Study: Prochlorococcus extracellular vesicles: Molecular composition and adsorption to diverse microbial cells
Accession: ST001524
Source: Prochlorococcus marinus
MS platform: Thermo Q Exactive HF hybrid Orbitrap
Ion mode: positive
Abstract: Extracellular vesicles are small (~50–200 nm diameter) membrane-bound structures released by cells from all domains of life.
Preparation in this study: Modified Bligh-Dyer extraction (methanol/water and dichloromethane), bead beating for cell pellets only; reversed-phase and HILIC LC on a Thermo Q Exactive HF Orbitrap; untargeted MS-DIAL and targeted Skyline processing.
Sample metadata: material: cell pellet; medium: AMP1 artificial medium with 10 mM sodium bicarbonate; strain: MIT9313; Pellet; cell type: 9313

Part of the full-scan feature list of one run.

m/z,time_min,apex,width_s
94.066,9.27,2.6e5,39
343.006,9.28,8.9e4,60
115.087,9.30,1.4e5,40
120.102,9.30,6.6e4,11
124.087,9.31,7.0e5,10
119.082,9.31,5.6e5,7
196.083,9.33,9.3e4,14
201.087,9.33,7.8e4,9
106.087,9.34,3.4e5,16
258.109,9.34,1.6e5,10
231.116,9.34,8.7e4,25
160.076,9.34,8.5e4,13
184.108,9.36,4.2e5,21
138.078,9.37,6.9e5,14
408.175,9.37,2.7e5,16
199.121,9.37,2.0e5,13
215.094,9.37,1.4e5,91
94.546,9.37,9.1e4,18
185.031,9.37,7.3e4,20
296.882,9.37,7.3e4,60
121.051,9.39,3.1e5,14
294.885,9.39,1.1e5,61
722.015,9.41,8.7e4,55
409.179,9.44,9.1e4,15
345.003,9.44,8.4e4,27
157.097,9.45,3.2e5,12
321.111,9.45,9.5e4,7
215.043,9.45,9.4e4,12
230.113,9.48,1.3e5,16
213.094,9.50,1.0e5,6
491.254,9.50,8.7e4,8
157.170,9.51,5.2e5,17
116.082,9.53,9.2e4,10
175.071,9.55,8.0e4,7
147.076,9.56,1.6e5,13
87.092,9.56,1.3e5,14
94.046,9.58,8.3e5,10
97.051,9.58,1.9e5,12
153.088,9.58,1.3e5,15
121.053,9.58,1.3e5,6
